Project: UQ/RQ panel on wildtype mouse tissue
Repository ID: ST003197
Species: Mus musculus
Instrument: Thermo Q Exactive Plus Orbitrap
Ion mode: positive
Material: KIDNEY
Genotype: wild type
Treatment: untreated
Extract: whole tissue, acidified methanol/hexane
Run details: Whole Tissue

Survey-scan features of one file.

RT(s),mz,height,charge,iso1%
270,635.448,1.8e4,-,-
271,838.679,6.0e4,-,-
271,982.767,5.3e4,-,-
271,724.639,4.5e4,-,-
271,754.648,3.8e4,-,-
271,847.613,3.7e4,-,-
271,655.578,3.4e4,-,-
271,709.642,2.8e4,-,-
271,647.590,2.2e4,-,-
271,619.430,2.1e4,-,-
271,699.532,7.0e4,-,-
271,727.581,6.6e4,-,-
271,669.549,6.1e4,-,-
271,821.572,6.0e4,-,-
271,717.424,5.8e4,-,-
271,713.585,4.8e4,-,-
271,775.578,4.4e4,-,-
271,627.534,4.0e4,-,-
271,847.630,2.7e4,-,-
271,651.529,2.7e4,-,-
271,637.391,1.8e4,-,-
272,931.686,6.1e4,-,-
272,854.705,6.1e4,-,-
272,988.740,5.8e4,-,-
272,827.651,5.7e4,-,-
272,983.708,5.6e4,-,-
272,855.650,5.6e4,-,-
272,629.550,5.4e4,-,-
272,847.741,5.4e4,-,-
272,713.573,5.1e4,-,-
272,990.732,5.0e4,1,69
272,607.572,4.6e4,-,-
272,930.705,4.2e4,-,-
272,648.620,4.2e4,-,-
272,632.634,3.8e4,-,-
272,817.465,3.8e4,1,56
272,683.539,3.6e4,-,-
272,998.760,2.6e4,-,-
272,630.539,2.3e4,-,-
272,693.461,2.0e4,-,-
272,903.807,6.8e4,-,-
272,666.517,6.3e4,-,-
272,971.741,6.0e4,-,-
272,828.668,5.9e4,-,-
272,755.615,5.7e4,-,-
272,904.826,5.4e4,-,-
272,992.744,5.1e4,1,54
272,951.724,5.0e4,-,-
272,662.579,4.9e4,-,-
272,668.637,4.9e4,1,37
272,906.842,4.6e4,-,-
272,887.671,4.5e4,-,-
272,765.524,4.3e4,-,-
272,987.753,3.3e4,-,-
272,621.424,2.7e4,-,-
272,612.517,1.8e4,-,-
272,690.621,1.8e4,-,-
273,802.611,6.8e4,-,-
273,884.695,6.7e4,-,-
273,605.549,6.6e4,1,55
273,866.711,6.6e4,-,-
273,933.699,6.6e4,-,-
273,978.774,6.5e4,1,55
273,908.721,6.4e4,-,-
273,708.637,6.0e4,-,-
273,740.615,5.9e4,-,-
273,827.625,5.7e4,-,-
273,741.617,5.5e4,-,-
273,950.751,5.5e4,-,-
273,706.629,5.4e4,1,63
273,953.754,5.1e4,-,-
273,775.593,5.0e4,-,-
273,657.545,4.9e4,-,-
273,682.621,4.6e4,-,-
273,664.604,4.3e4,1,55
273,693.543,4.3e4,-,-
273,625.402,4.2e4,1,43
273,669.424,3.0e4,-,-
273,695.454,2.9e4,-,-
273,605.399,2.8e4,-,-
273,653.613,2.4e4,-,-
273,651.622,2.3e4,-,-
274,695.571,6.1e4,-,-
274,752.674,5.5e4,-,-
274,656.551,5.3e4,-,-
274,907.696,4.7e4,-,-
274,678.603,4.3e4,-,-
274,638.658,4.1e4,-,-
274,732.246,3.5e4,-,-
274,737.657,3.1e4,-,-
274,679.605,3.1e4,-,-
274,624.410,1.7e4,-,-
274,751.671,2.6e4,-,-
275,699.517,5.1e4,-,-
275,663.588,4.6e4,-,-
275,671.568,4.0e4,-,-
275,956.851,3.2e4,-,-
275,937.698,5.1e4,-,-
275,889.659,3.6e4,-,-
275,765.682,3.5e4,-,-
275,650.615,3.4e4,-,-
275,789.652,2.3e4,-,-
275,690.524,1.8e4,-,-
276,949.704,3.4e4,-,-
276,732.658,3.2e4,-,-
276,661.492,2.7e4,-,-
277,812.634,5.8e4,-,-
277,727.562,5.3e4,-,-
277,811.677,4.1e4,-,-
277,830.706,3.2e4,-,-
277,689.616,2.4e4,-,-
277,726.570,6.0e4,-,-
277,645.608,5.0e4,-,-
277,791.549,3.5e4,-,-
277,973.748,2.7e4,-,-
277,668.643,2.3e4,-,-
277,738.657,2.0e4,-,-
278,967.719,4.1e4,-,-
278,986.756,1.8e4,-,-
279,636.555,5.8e4,-,-
279,631.470,4.0e4,1,57
279,717.518,3.7e4,-,-
279,823.736,3.4e4,-,-
279,658.493,3.4e4,-,-
279,859.688,3.4e4,-,-
279,851.629,3.0e4,-,-
279,863.607,3.0e4,-,-
279,689.631,2.9e4,-,-
279,797.664,2.8e4,-,-
279,888.746,2.0e4,-,-
279,627.517,1.9e4,-,-
279,996.745,1.9e4,-,-
279,918.726,6.5e4,-,-
279,941.696,6.3e4,-,-
279,926.759,4.4e4,-,-
279,688.605,4.4e4,-,-
279,747.562,4.3e4,-,-
279,842.676,3.8e4,-,-
279,661.499,3.8e4,-,-
279,600.468,3.6e4,-,-
279,666.643,3.5e4,-,-
279,675.508,3.1e4,-,-
279,982.803,2.8e4,-,-
279,876.774,2.6e4,-,-
279,721.637,2.6e4,-,-
279,812.510,2.1e4,-,-
279,620.553,1.8e4,-,-
279,805.704,1.7e4,-,-
280,631.562,6.4e4,-,-
280,841.687,5.5e4,-,-
280,742.628,5.3e4,-,-
280,938.757,5.1e4,-,-
280,630.552,4.9e4,-,-
280,853.689,4.9e4,-,-
280,874.753,4.1e4,-,-
280,805.566,4.1e4,-,-
280,899.722,4.0e4,-,-
280,846.692,4.0e4,-,-
280,783.642,3.8e4,-,-
280,940.706,3.8e4,-,-
280,963.689,3.5e4,-,-
280,804.687,3.4e4,-,-
280,769.657,3.4e4,-,-
280,794.689,3.2e4,-,-
280,974.773,3.1e4,-,-
280,798.678,3.1e4,-,-
280,614.479,2.7e4,-,-
280,771.641,2.7e4,-,-
280,806.703,2.4e4,-,-
280,692.628,2.2e4,-,-
280,951.737,4.4e4,1,90
280,857.678,4.4e4,-,-
280,950.725,3.9e4,-,-
280,875.767,1.9e4,-,-
281,766.533,6.8e4,-,-
281,868.715,5.6e4,-,-
281,885.687,5.1e4,-,-
281,951.716,4.9e4,-,-
281,619.568,3.9e4,-,-
282,980.802,5.9e4,-,-
282,721.504,5.9e4,-,-
282,708.251,5.2e4,-,-
282,791.539,4.9e4,-,-
282,768.542,4.8e4,-,-
282,844.646,3.6e4,-,-
282,708.308,3.4e4,-,-
282,773.439,3.4e4,-,-
282,778.553,2.8e4,1,75
282,730.421,2.4e4,-,-
282,821.550,2.0e4,-,-
282,824.390,1.7e4,-,-
282,794.581,7.0e4,-,-
282,663.153,6.9e4,-,-
282,663.756,6.6e4,1,50
282,788.499,6.0e4,-,-
282,809.363,6.0e4,-,-
282,680.235,5.9e4,1,55
282,766.377,5.7e4,1,63
282,811.350,5.6e4,-,-
282,796.374,5.5e4,-,-
